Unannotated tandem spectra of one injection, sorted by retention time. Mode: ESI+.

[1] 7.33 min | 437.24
(249.1230,3)
(303.2914,2)
(307.3032,2)
(309.3176,5)
(323.2631,2)
(333.2395,4)
(335.2015,4)
(337.0517,4)
(345.2994,4)
(347.2383,3)
(349.2014,8)
(359.2812,4)
(361.3609,5)
(363.0986,13)
(373.3531,5)
(375.2232,11)
(377.2437,22)
(378.3344,4)
(379.4034,3)
(387.2776,9)
(391.3421,6)
(393.4054,22)
(401.3368,5)
(405.2148,100)
(406.3269,5)
(407.3918,4)
(409.1856,6)
(419.2046,60)
(420.2199,7)
(421.3194,3)

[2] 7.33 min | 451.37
(291.3350,3)
(305.2391,3)
(309.3489,3)
(317.2481,2)
(319.2180,3)
(321.3692,2)
(323.3251,5)
(333.3022,2)
(345.3251,2)
(347.3521,5)
(349.2954,4)
(351.2845,3)
(359.1635,2)
(361.3482,3)
(363.2789,7)
(375.3688,7)
(377.2478,15)
(378.3513,4)
(387.3123,5)
(389.2211,14)
(390.4583,3)
(391.2957,25)
(392.2822,6)
(393.2902,3)
(401.2266,7)
(405.2521,5)
(407.2610,27)
(408.3333,3)
(413.3305,2)
(415.2589,9)
(419.1951,100)
(420.2327,15)
(421.2690,5)
(423.4004,2)
(433.2288,62)
(434.2409,10)

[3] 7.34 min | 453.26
(209.2623,6)
(228.2580,3)
(293.2280,2)
(307.3645,4)
(309.2923,3)
(324.9980,5)
(337.2040,3)
(341.3484,2)
(347.0989,2)
(349.2211,5)
(350.3407,2)
(363.4259,3)
(365.2423,6)
(367.1568,2)
(377.3270,3)
(379.3461,13)
(380.2393,5)
(389.2831,4)
(391.3349,6)
(393.3039,19)
(394.2419,5)
(403.1509,3)
(407.2212,5)
(409.1711,13)
(409.9990,2)
(417.4887,5)
(421.2261,59)
(422.3164,10)
(423.3535,4)
(424.5140,2)
(425.3427,4)
(435.3049,100)
(436.4685,8)

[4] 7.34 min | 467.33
(283.2239,3)
(303.2223,3)
(305.3210,4)
(307.3650,3)
(309.2744,4)
(321.3082,5)
(323.3267,5)
(325.1567,5)
(335.3239,5)
(337.1563,6)
(339.2442,3)
(349.1773,4)
(353.2400,5)
(363.2651,10)
(365.3190,7)
(367.2496,4)
(375.3422,5)
(377.3015,6)
(379.2583,7)
(391.3112,9)
(393.2319,22)
(394.2521,3)
(403.3117,3)
(405.2841,14)
(407.2628,42)
(408.2558,3)
(409.3425,4)
(417.2140,4)
(421.3155,5)
(423.3148,24)
(431.3368,7)
(435.3411,100)
(437.3610,3)
(439.3223,6)
(449.2696,62)
(450.3024,5)

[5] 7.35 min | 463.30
(235.2701,3)
(305.2994,3)
(307.1671,3)
(319.2680,4)
(321.2654,3)
(333.3092,4)
(335.2920,6)
(345.2888,5)
(347.3521,3)
(357.1949,3)
(359.2905,8)
(361.3365,6)
(362.9401,5)
(369.3547,3)
(373.3746,3)
(375.2708,9)
(377.1286,5)
(385.2445,3)
(387.3284,8)
(389.3149,21)
(390.2244,3)
(399.3666,4)
(401.3181,21)
(403.2235,29)
(404.3525,3)
(405.3332,6)
(413.2273,9)
(417.3431,6)
(419.2656,43)
(427.3855,11)
(431.2531,100)
(432.4348,3)
(433.4078,6)
(435.2696,5)
(445.2563,67)
(446.4386,5)

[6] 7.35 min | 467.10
(277.1901,4)
(293.1736,4)
(305.2796,3)
(309.3271,4)
(325.3172,5)
(336.8714,5)
(339.2586,5)
(349.1181,5)
(353.2742,4)
(360.3284,4)
(363.2795,6)
(377.2907,5)
(378.2472,4)
(379.3133,9)
(389.1517,5)
(390.2245,4)
(391.2268,8)
(392.2661,8)
(393.3247,15)
(403.3332,4)
(404.3815,5)
(405.3977,14)
(406.3186,13)
(407.3894,27)
(408.3711,3)
(417.2804,4)
(421.3730,6)
(422.3986,7)
(423.3115,24)
(431.3139,11)
(434.3203,43)
(435.2757,100)
(436.2360,4)
(437.3595,5)
(448.3349,30)
(449.2987,56)

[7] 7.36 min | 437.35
(237.2150,2)
(291.2413,2)
(293.2878,3)
(305.3306,3)
(309.2332,5)
(317.2898,3)
(319.2491,3)
(321.2130,2)
(331.1335,2)
(333.2510,5)
(335.3126,5)
(337.2943,3)
(347.2991,4)
(349.3087,10)
(359.2270,3)
(361.2016,6)
(363.3319,16)
(364.2302,3)
(373.1833,6)
(375.3332,12)
(377.2215,28)
(378.2611,5)
(379.2910,5)
(387.1977,8)
(391.3072,9)
(393.1976,24)
(394.2542,2)
(401.2729,10)
(405.1983,100)
(406.3346,11)
(407.3142,4)
(409.3359,5)
(419.2547,64)
(420.2754,11)
(421.3226,3)
(428.0451,3)

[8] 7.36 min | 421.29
(228.8768,6)
(231.0100,6)
(249.1181,3)
(277.2194,3)
(287.2957,3)
(289.3333,3)
(319.3112,6)
(321.1970,6)
(332.3097,4)
(333.2371,7)
(335.3552,3)
(343.2120,5)
(345.2798,6)
(346.2542,5)
(347.2851,13)
(348.2575,10)
(357.1970,6)
(359.2166,11)
(360.3544,6)
(361.2355,25)
(362.2722,14)
(363.1846,6)
(371.2210,5)
(372.4297,5)
(375.3044,8)
(376.4121,7)
(377.2598,28)
(378.3874,10)
(384.9780,4)
(386.2554,4)
(389.2010,100)
(390.2851,30)
(392.2683,4)
(393.2622,11)
(403.2875,58)
(404.2686,26)

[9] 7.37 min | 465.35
(251.2714,2)
(279.0265,3)
(305.2863,4)
(307.1323,3)
(319.3021,3)
(323.1945,2)
(333.3861,3)
(335.2873,2)
(337.2623,5)
(347.2461,3)
(349.3333,3)
(359.1519,3)
(361.2274,7)
(363.3236,3)
(365.2582,5)
(373.2890,3)
(375.3815,4)
(377.1327,10)
(379.2776,4)
(389.3337,7)
(391.3297,18)
(393.2671,3)
(401.2897,3)
(403.3764,12)
(405.2115,38)
(407.3212,3)
(415.3140,4)
(419.3794,6)
(421.2495,34)
(429.3138,9)
(433.2517,100)
(434.4240,4)
(435.3896,6)
(437.2055,4)
(447.3009,60)
(448.3251,4)

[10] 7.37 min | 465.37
(261.2723,3)
(291.3380,4)
(305.2914,3)
(319.2282,3)
(331.2789,3)
(333.3022,4)
(335.2689,4)
(345.3262,4)
(347.3367,3)
(349.3232,3)
(351.2586,4)
(361.1772,6)
(363.2834,5)
(365.3787,3)
(373.2514,3)
(375.1522,3)
(377.2587,6)
(379.3169,3)
(389.2149,7)
(391.2820,19)
(392.3496,3)
(393.2062,4)
(401.2338,3)
(403.2980,20)
(405.2180,36)
(407.3131,5)
(415.2791,7)
(419.2126,8)
(421.3087,36)
(429.3270,6)
(433.2282,100)
(434.2433,3)
(435.2714,4)
(437.2890,5)
(447.2654,77)
(448.3070,3)

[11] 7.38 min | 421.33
(229.1238,3)
(231.0719,3)
(249.1051,5)
(289.0387,4)
(293.2998,6)
(305.2657,3)
(315.2307,3)
(317.1796,5)
(319.3242,5)
(321.2582,8)
(333.3084,9)
(334.2248,5)
(345.2960,6)
(347.2702,13)
(348.3027,7)
(349.2804,4)
(357.3771,5)
(359.3339,10)
(360.3684,5)
(361.3336,23)
(362.3121,6)
(363.3785,5)
(371.2776,7)
(372.2094,3)
(375.3614,7)
(376.4082,5)
(377.3024,31)
(378.2538,8)
(385.3046,5)
(389.2256,100)
(390.2521,28)
(391.2521,5)
(393.2747,7)
(394.1983,3)
(403.2950,59)
(404.2820,20)

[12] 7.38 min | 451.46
(291.1670,4)
(293.1285,4)
(305.2520,7)
(319.0726,10)
(321.3687,6)
(324.2744,5)
(325.1197,4)
(345.3293,6)
(347.4283,5)
(349.3352,5)
(350.3466,8)
(360.3480,5)
(363.2802,10)
(364.1997,9)
(375.2353,9)
(377.2766,18)
(378.3877,8)
(379.2118,4)
(389.3143,16)
(390.3251,5)
(391.2595,51)
(392.2806,17)
(393.2266,7)
(402.3001,6)
(405.3426,14)
(406.2670,8)
(407.2367,24)
(408.3267,14)
(414.3640,6)
(416.2669,9)
(419.2229,100)
(420.2592,65)
(421.3204,8)
(423.0363,10)
(433.2516,83)
(434.3070,48)

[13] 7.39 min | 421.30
(229.0085,4)
(231.0350,5)
(247.0452,4)
(249.1533,4)
(263.2403,7)
(275.1972,6)
(279.2254,4)
(287.1499,5)
(290.9764,5)
(304.3134,5)
(319.3418,6)
(321.3114,4)
(329.1173,6)
(333.3024,11)
(345.2576,5)
(347.2789,15)
(348.2495,9)
(350.2191,4)
(357.2827,4)
(359.2938,12)
(361.3532,31)
(362.2801,22)
(365.3647,4)
(371.2902,7)
(375.1390,4)
(376.1375,6)
(377.2993,33)
(378.3645,13)
(385.1881,5)
(389.2484,100)
(390.3065,30)
(391.3727,6)
(393.2501,11)
(403.2926,76)
(404.3004,27)
(405.4715,6)

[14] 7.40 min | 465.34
(301.3539,3)
(305.1927,4)
(307.2853,3)
(309.2833,3)
(319.2311,5)
(321.1906,4)
(329.2052,3)
(333.2775,5)
(335.3023,7)
(337.2181,6)
(347.4191,5)
(349.3560,3)
(359.4191,4)
(361.2259,6)
(363.3877,7)
(375.3904,4)
(377.3476,11)
(379.0847,4)
(387.3175,4)
(389.2611,9)
(391.2385,27)
(393.3501,3)
(401.2101,7)
(403.2527,19)
(405.3692,44)
(407.3115,4)
(415.3357,6)
(419.3800,8)
(421.2730,38)
(429.2263,7)
(433.2446,100)
(434.3354,3)
(435.2857,5)
(437.4056,6)
(447.2837,72)
(448.2841,5)

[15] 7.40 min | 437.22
(223.0597,2)
(236.9690,3)
(265.3055,5)
(279.2526,3)
(293.2733,2)
(305.2249,3)
(307.3291,3)
(309.3168,3)
(319.2348,4)
(321.2199,4)
(331.2283,6)
(333.2389,5)
(334.3529,3)
(335.2937,8)
(337.2273,4)
(345.2308,3)
(347.2452,3)
(349.2521,6)
(361.4144,7)
(363.3396,18)
(364.1236,3)
(373.3381,5)
(375.3760,13)
(377.2486,32)
(378.3484,6)
(381.3747,4)
(391.1742,5)
(392.4062,2)
(393.2572,16)
(401.2573,7)
(405.2025,100)
(406.2728,11)
(407.3123,10)
(409.2234,8)
(419.2133,63)
(420.4006,9)

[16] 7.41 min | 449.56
(273.0787,4)
(287.1796,4)
(295.2084,4)
(305.1473,4)
(317.2377,5)
(321.2563,7)
(322.2936,4)
(333.1952,7)
(335.2755,5)
(343.1938,4)
(345.3190,7)
(347.3234,5)
(357.3060,4)
(361.3427,8)
(362.3189,5)
(373.2048,7)
(375.2974,23)
(376.2848,6)
(385.1174,4)
(387.3757,19)
(388.2922,6)
(389.1812,28)
(390.2931,15)
(391.3276,8)
(399.3317,5)
(403.1667,8)
(405.2849,48)
(406.3089,13)
(413.3655,11)
(414.3933,7)
(417.2149,100)
(418.3817,29)
(419.4112,10)
(421.2725,9)
(431.2685,71)
(432.2946,26)

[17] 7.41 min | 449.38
(299.2058,4)
(305.3272,4)
(307.3195,4)
(317.2208,5)
(318.2614,4)
(319.1975,3)
(321.2563,8)
(332.8198,5)
(335.2427,4)
(345.2419,4)
(347.2594,5)
(349.2350,3)
(359.2217,4)
(361.2507,9)
(373.1770,9)
(375.3922,20)
(376.3866,5)
(385.3148,5)
(387.3514,13)
(389.2214,28)
(390.2581,9)
(391.3869,9)
(399.0869,3)
(403.2467,5)
(404.1837,4)
(405.3127,35)
(406.2524,5)
(413.3340,8)
(417.2306,100)
(418.2152,28)
(419.3416,5)
(420.3395,3)
(421.3197,6)
(422.4145,4)
(431.2446,60)
(432.2292,15)

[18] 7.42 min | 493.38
(321.0728,3)
(333.2559,5)
(335.2939,5)
(337.0807,3)
(347.1998,4)
(359.2500,3)
(361.3613,5)
(365.3573,5)
(375.3218,3)
(377.3220,3)
(387.3189,4)
(389.3111,6)
(391.3437,8)
(393.2915,3)
(401.3430,3)
(403.2980,6)
(405.2834,12)
(407.3765,3)
(417.2372,11)
(419.2920,18)
(429.2958,4)
(431.3038,15)
(433.3786,32)
(434.3774,5)
(435.3619,6)
(443.3450,6)
(447.3648,7)
(449.3152,33)
(455.1964,3)
(457.2650,9)
(461.2949,100)
(462.3182,7)
(463.2919,7)
(465.3098,3)
(475.2272,74)
(476.2557,6)

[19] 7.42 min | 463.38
(289.2305,2)
(305.1922,3)
(307.2649,2)
(317.2904,3)
(319.2517,2)
(321.2866,3)
(329.2289,2)
(331.2728,5)
(333.3053,6)
(335.3063,7)
(349.2829,4)
(359.2682,6)
(361.2934,5)
(363.3602,4)
(373.2812,3)
(375.3181,11)
(377.2784,4)
(387.2322,10)
(389.3017,19)
(391.3424,3)
(399.3058,5)
(401.3404,16)
(403.2226,30)
(405.1310,5)
(413.2127,4)
(417.3552,7)
(418.3641,2)
(419.2982,35)
(420.3606,3)
(427.2342,7)
(431.2038,100)
(432.3778,7)
(433.3719,8)
(435.3424,6)
(445.2817,63)
(446.2801,5)

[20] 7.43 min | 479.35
(305.3105,3)
(319.2192,3)
(321.2827,5)
(333.2403,4)
(335.2976,3)
(345.0871,2)
(349.2371,4)
(351.2881,8)
(361.3236,4)
(363.2910,3)
(375.3310,5)
(377.4160,2)
(379.3113,2)
(387.3184,3)
(389.3526,4)
(391.3172,8)
(403.2478,6)
(405.2594,16)
(409.3687,3)
(415.3514,3)
(417.3221,14)
(419.2913,29)
(420.3244,4)
(421.3405,6)
(429.3248,6)
(433.3257,6)
(434.4218,2)
(435.2838,27)
(441.0658,3)
(443.3763,8)
(447.2375,100)
(448.2590,5)
(449.3512,5)
(451.4140,8)
(461.2437,62)
(462.3199,6)

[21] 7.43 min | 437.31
(279.3127,3)
(282.9470,3)
(305.2341,6)
(307.0538,5)
(309.3169,4)
(317.3403,3)
(321.3403,3)
(331.3082,6)
(333.1288,5)
(334.3826,3)
(335.2280,5)
(347.2060,5)
(349.3226,5)
(361.1933,9)
(363.3191,14)
(364.2868,4)
(365.1923,3)
(373.1568,4)
(375.2373,12)
(376.6519,5)
(377.3766,32)
(378.3790,6)
(379.1695,5)
(387.3195,7)
(392.3880,4)
(393.2502,29)
(394.1681,6)
(401.2876,10)
(402.3021,5)
(405.2308,100)
(406.3840,13)
(407.3346,4)
(409.4250,4)
(419.2261,60)
(420.2776,13)
(421.0321,4)

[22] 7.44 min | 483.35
(295.2209,4)
(307.2399,3)
(309.2642,3)
(313.2960,4)
(321.3554,4)
(339.1130,5)
(347.1959,3)
(351.2476,5)
(355.3134,5)
(363.2145,3)
(365.3094,4)
(379.2140,6)
(381.1967,8)
(385.0811,3)
(393.1529,6)
(395.2517,11)
(401.3450,3)
(407.3107,8)
(409.3240,23)
(419.3050,6)
(421.2870,9)
(423.2130,39)
(424.3360,6)
(425.3769,4)
(433.3382,6)
(437.1332,7)
(439.3491,20)
(440.3128,3)
(447.2416,10)
(451.3449,100)
(452.3165,4)
(453.3369,7)
(455.2051,3)
(465.2809,68)
(466.3600,9)
(467.1819,3)

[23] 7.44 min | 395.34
(237.1893,3)
(249.1857,3)
(251.2907,3)
(267.2603,3)
(279.2377,2)
(291.2080,4)
(293.2497,3)
(295.2913,3)
(303.1884,2)
(305.2766,2)
(307.3029,6)
(317.1903,3)
(319.2470,5)
(321.2211,13)
(322.1634,4)
(323.2428,3)
(327.3021,2)
(331.0932,8)
(333.3049,6)
(334.2780,2)
(335.2198,27)
(336.2705,4)
(337.2872,3)
(345.1945,11)
(349.2549,7)
(351.2307,15)
(353.3028,2)
(359.2192,8)
(363.1875,100)
(364.2760,8)
(365.3076,4)
(367.2401,5)
(377.2428,67)
(378.2274,12)
(379.3487,3)
(386.2398,2)

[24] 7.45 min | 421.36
(229.1140,4)
(231.0661,4)
(279.0662,5)
(289.2277,6)
(291.1695,4)
(293.1404,7)
(294.2339,5)
(317.2524,6)
(319.3636,7)
(320.2290,6)
(321.2761,7)
(331.1813,6)
(333.3381,11)
(334.3172,5)
(343.3056,5)
(345.1642,8)
(347.2796,14)
(348.2978,13)
(357.1677,4)
(359.2952,16)
(361.2482,26)
(362.3632,20)
(363.3692,8)
(375.2518,9)
(376.3416,10)
(377.2762,36)
(378.3791,13)
(385.3417,5)
(386.3996,9)
(389.1954,100)
(390.2523,51)
(391.2635,8)
(392.3769,10)
(393.2105,11)
(403.2955,63)
(404.3970,50)

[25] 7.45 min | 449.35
(195.2131,4)
(263.3029,4)
(304.1024,4)
(305.2637,5)
(317.0787,6)
(333.2271,6)
(335.3218,4)
(337.2834,4)
(343.1309,4)
(345.3683,8)
(347.1014,11)
(349.3529,5)
(359.3300,5)
(361.3280,8)
(362.2960,8)
(375.3308,21)
(376.3422,10)
(387.2641,16)
(388.2595,5)
(389.2564,35)
(390.2967,18)
(391.2091,7)
(403.1439,7)
(404.4019,4)
(405.3799,40)
(406.3315,16)
(412.3742,6)
(417.2578,100)
(418.2479,40)
(419.1859,6)
(421.3084,9)
(422.3781,4)
(431.2266,71)
(432.3551,23)
(433.2528,4)
(434.0616,4)

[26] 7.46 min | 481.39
(321.1686,5)
(335.2857,5)
(337.1008,3)
(349.3449,5)
(353.3622,5)
(361.3907,2)
(363.2516,3)
(375.3137,4)
(377.3046,5)
(379.2366,5)
(381.3057,3)
(389.2018,2)
(391.0847,3)
(393.2682,6)
(395.3248,3)
(405.1992,7)
(407.3589,15)
(417.3140,6)
(419.3338,9)
(421.2371,27)
(422.2743,3)
(423.3235,3)
(431.3871,5)
(435.2096,4)
(436.2736,2)
(437.3158,22)
(438.3614,2)
(445.3991,6)
(449.2326,100)
(450.2819,8)
(451.4214,4)
(453.3076,4)
(463.2888,54)
(464.3595,5)
(481.3846,3)

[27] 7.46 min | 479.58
(321.2289,3)
(333.2667,7)
(335.3241,3)
(345.1554,3)
(347.2790,3)
(349.2719,4)
(351.3954,7)
(361.2651,4)
(375.4043,5)
(377.2644,5)
(391.3109,12)
(401.2928,4)
(403.1136,6)
(404.1401,3)
(405.2834,16)
(406.2893,5)
(415.3466,4)
(417.3569,17)
(418.4361,6)
(419.3357,28)
(420.3656,8)
(421.4053,5)
(429.2157,7)
(430.2974,3)
(433.3687,5)
(435.3201,31)
(436.3157,8)
(443.2710,11)
(444.2310,3)
(447.2317,100)
(448.2460,22)
(449.3422,6)
(451.3384,7)
(452.4983,3)
(461.2734,68)
(462.3144,20)

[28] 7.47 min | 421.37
(228.9509,6)
(231.0692,3)
(247.1253,3)
(279.0885,3)
(291.2352,4)
(303.2224,4)
(305.3774,5)
(317.3488,5)
(319.3307,5)
(321.2101,8)
(331.2692,3)
(333.3758,7)
(335.2847,5)
(345.2178,7)
(346.7226,6)
(347.3568,27)
(348.3108,4)
(357.3682,4)
(359.3127,15)
(361.2967,29)
(362.3163,5)
(363.3584,7)
(371.1924,5)
(375.2284,5)
(377.2758,29)
(378.2338,3)
(385.2235,4)
(389.2037,100)
(390.3118,16)
(391.4170,7)
(392.4563,5)
(393.2727,13)
(403.3278,68)
(404.2890,15)
(405.0636,4)
(421.3753,7)

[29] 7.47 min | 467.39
(293.2385,3)
(307.1781,3)
(309.2078,3)
(321.2698,5)
(323.3093,4)
(325.2379,6)
(333.2355,3)
(335.3318,5)
(337.1022,4)
(339.3166,4)
(349.2386,4)
(353.1968,3)
(361.3106,3)
(363.2396,7)
(365.2715,6)
(367.3062,3)
(377.1476,4)
(379.2552,10)
(381.2707,3)
(391.2076,8)
(393.2910,21)
(403.2090,4)
(405.2860,13)
(407.2788,39)
(408.2867,3)
(409.3636,3)
(417.1862,3)
(421.2032,6)
(423.2871,23)
(431.2460,9)
(435.2436,100)
(436.3529,3)
(437.2382,5)
(439.2944,6)
(449.2624,62)
(450.3552,5)

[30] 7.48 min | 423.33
(263.1155,7)
(291.1609,5)
(293.0655,4)
(303.3369,4)
(305.3595,5)
(307.2498,5)
(317.3273,5)
(319.2482,9)
(321.2872,5)
(327.3555,4)
(332.1841,4)
(335.3681,16)
(337.2038,4)
(345.2569,7)
(347.1678,8)
(349.3443,20)
(361.2996,10)
(362.6588,4)
(363.3643,34)
(364.1757,8)
(365.1642,9)
(373.3973,4)
(374.3868,4)
(377.3568,4)
(378.2697,3)
(379.2829,35)
(380.3565,6)
(381.2580,5)
(387.2914,4)
(391.2278,100)
(392.3204,45)
(393.4194,7)
(395.4806,5)
(405.2281,66)
(406.3425,17)
(415.0852,5)

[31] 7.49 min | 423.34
(263.2962,3)
(277.1875,3)
(281.2159,3)
(293.2759,3)
(295.2964,3)
(305.2686,3)
(319.3130,4)
(320.3230,2)
(321.2429,5)
(323.2435,3)
(331.2839,3)
(333.2490,3)
(335.1989,8)
(337.2080,3)
(345.2697,3)
(347.3154,4)
(349.2335,18)
(350.2031,4)
(351.2840,2)
(359.1417,6)
(361.3274,10)
(363.1659,32)
(364.2510,6)
(365.3026,3)
(367.3880,3)
(373.1929,7)
(377.1711,8)
(379.1698,24)
(387.2945,8)
(388.4157,3)
(391.2507,100)
(392.2675,17)
(393.2364,4)
(395.3003,4)
(405.2401,69)
(406.3033,16)

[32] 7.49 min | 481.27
(279.0698,3)
(305.0706,3)
(307.2975,4)
(321.3727,3)
(323.0836,3)
(335.2076,4)
(337.2026,4)
(349.2459,8)
(351.2406,3)
(353.2810,5)
(363.3182,3)
(365.3326,6)
(375.3502,4)
(377.3064,7)
(379.2285,6)
(391.2837,5)
(393.3753,11)
(395.1288,5)
(403.3593,3)
(405.2694,9)
(407.2551,21)
(409.2705,4)
(419.2840,13)
(420.5047,3)
(421.2735,33)
(423.3557,3)
(431.2950,3)
(435.4540,5)
(437.2223,29)
(445.1976,10)
(449.3176,100)
(451.3543,5)
(453.2664,3)
(462.6768,5)
(463.3078,48)
(464.5409,3)

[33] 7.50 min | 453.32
(209.2308,5)
(228.2089,4)
(254.9760,4)
(281.2788,4)
(307.3346,4)
(309.1002,3)
(322.2784,9)
(325.1949,3)
(335.2269,4)
(340.3734,6)
(349.3502,4)
(351.3206,5)
(365.2003,5)
(366.2146,3)
(377.0462,10)
(379.2604,20)
(380.2183,3)
(381.2853,4)
(382.4352,3)
(389.2213,3)
(391.3552,11)
(393.2170,28)
(394.3627,11)
(395.3575,5)
(403.1084,4)
(407.2057,5)
(408.2978,4)
(409.2574,16)
(410.2666,4)
(417.4766,10)
(421.1811,85)
(422.2867,16)
(425.4432,5)
(426.3085,5)
(435.3263,100)
(436.2713,18)

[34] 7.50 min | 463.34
(289.2240,3)
(291.3145,2)
(299.2139,2)
(317.3080,4)
(319.1685,3)
(331.2143,4)
(333.2227,3)
(335.2614,6)
(345.1860,3)
(347.1195,4)
(349.2857,4)
(357.3173,4)
(359.2101,6)
(361.2428,7)
(365.2797,2)
(371.1827,2)
(375.3363,6)
(385.3289,3)
(387.2430,9)
(389.2433,15)
(390.2417,3)
(391.2337,2)
(399.2709,3)
(401.2641,17)
(403.2899,29)
(405.3608,6)
(413.3762,5)
(417.2185,5)
(419.2910,43)
(427.2809,8)
(431.3419,100)
(432.3495,3)
(433.3991,5)
(435.3416,5)
(445.2938,67)
(446.2916,5)

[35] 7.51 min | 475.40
(249.2640,6)
(315.2822,3)
(344.3652,3)
(345.3575,3)
(347.2869,7)
(355.3114,2)
(357.3195,3)
(361.4217,3)
(362.3731,28)
(363.3448,5)
(371.2726,5)
(373.1519,4)
(383.2163,3)
(385.2840,5)
(387.3011,5)
(389.2464,3)
(399.2367,8)
(401.2591,15)
(411.3404,3)
(413.3109,9)
(415.3179,23)
(416.2590,5)
(417.2900,5)
(425.3059,5)
(429.2368,6)
(431.2874,37)
(432.3526,3)
(439.4007,9)
(443.3143,85)
(444.2825,7)
(445.3560,6)
(447.1519,10)
(457.3471,100)
(458.4601,22)
(466.1162,2)
(475.4021,57)

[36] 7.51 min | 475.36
(249.2195,6)
(329.1630,5)
(333.3228,3)
(344.3480,4)
(347.3153,8)
(355.2621,4)
(357.2342,3)
(361.3372,4)
(362.3790,27)
(363.4406,5)
(369.2009,3)
(385.3479,3)
(387.3994,9)
(395.3010,4)
(399.3628,8)
(401.3978,16)
(402.3049,4)
(411.2561,6)
(413.3530,15)
(414.1938,3)
(415.2222,16)
(416.3257,4)
(417.2564,4)
(421.3830,3)
(425.3645,8)
(429.3696,7)
(431.3209,46)
(432.3925,6)
(437.2423,4)
(439.2987,11)
(443.2383,83)
(444.2024,11)
(445.4523,6)
(447.3011,5)
(457.3185,100)
(458.3858,20)

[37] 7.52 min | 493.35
(293.1655,3)
(305.2329,3)
(333.2130,3)
(335.2921,3)
(343.2341,2)
(347.3886,4)
(361.4247,2)
(363.3373,3)
(365.2808,7)
(373.2057,3)
(375.3326,4)
(387.3775,4)
(389.2729,5)
(391.3383,6)
(393.2616,3)
(403.2814,5)
(405.2229,9)
(407.3210,3)
(417.3790,8)
(419.2580,22)
(429.3698,6)
(431.2659,17)
(433.3197,34)
(434.3714,3)
(435.3401,4)
(443.2486,6)
(447.3099,7)
(449.3088,33)
(455.2723,2)
(457.3342,7)
(461.2896,100)
(462.2445,4)
(463.3296,7)
(465.2898,5)
(475.3528,66)
(476.3907,5)

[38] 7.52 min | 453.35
(209.1326,5)
(267.2094,4)
(294.9220,3)
(307.1754,4)
(321.6740,4)
(322.3764,14)
(325.0428,3)
(340.3271,5)
(341.3708,5)
(349.2137,3)
(351.3320,5)
(355.0342,3)
(365.2954,5)
(377.1156,3)
(379.3070,12)
(380.2483,5)
(390.3057,4)
(391.3387,5)
(392.2636,3)
(393.3492,17)
(394.1949,10)
(395.2374,3)
(403.3386,5)
(404.2878,3)
(407.3146,3)
(409.3218,12)
(410.3105,5)
(417.2542,5)
(418.3297,3)
(421.2181,56)
(422.2632,21)
(423.4138,4)
(424.6624,4)
(425.4156,4)
(435.3424,100)
(436.2763,18)

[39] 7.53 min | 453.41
(209.2623,8)
(307.2176,5)
(309.1990,2)
(321.3257,8)
(322.3727,12)
(323.3694,4)
(325.2495,4)
(335.3448,4)
(339.2183,2)
(340.4236,5)
(341.3287,4)
(349.2092,6)
(351.2198,6)
(363.3784,3)
(365.1792,12)
(367.3067,3)
(373.4299,2)
(377.3508,7)
(379.1772,32)
(380.1833,3)
(391.3804,6)
(393.2571,37)
(394.3711,7)
(395.3951,5)
(403.3897,8)
(404.3495,3)
(407.1650,2)
(409.2443,27)
(410.3086,3)
(417.2899,6)
(421.2559,100)
(422.3161,7)
(423.3286,7)
(425.4908,4)
(435.3010,96)
(436.2088,8)

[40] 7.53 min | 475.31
(249.1590,5)
(329.2386,4)
(331.3784,3)
(344.4231,4)
(345.1784,4)
(347.1769,8)
(357.3015,5)
(359.2299,2)
(361.4331,3)
(363.4322,3)
(369.3466,4)
(371.3821,4)
(372.9948,5)
(383.3110,3)
(387.2905,9)
(389.2951,3)
(399.2961,7)
(401.2294,16)
(402.2728,3)
(403.4709,3)
(411.2854,4)
(413.3096,19)
(415.2268,18)
(416.3784,2)
(425.3015,4)
(429.3051,4)
(430.3553,3)
(431.2933,47)
(439.2872,10)
(443.2794,87)
(444.3282,6)
(445.3192,6)
(447.1175,5)
(457.3032,100)
(458.4225,18)
(459.5548,3)

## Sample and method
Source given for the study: uncultured eukaryote
MS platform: LTQ XL
Preparation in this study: Seawater dissolved organic matter extracted on PPL resin, eluted with methanol; LTQ XL mass spectrometry.
Study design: Solid-phase extracts of marine dissolved organic matter from seawater collected at a pier were analysed by mass spectrometry. The runs are test injections of the extracts plus a methanol blank, with no experimental comparison.
Extract: PPL resin solid-phase extraction, methanol eluate
Material: marine dissolved organic matter from seawater
Method: LTQ XL
Setting: pier seawater
Data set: SIO Pierwater Marine DOM extract by PPL Resin
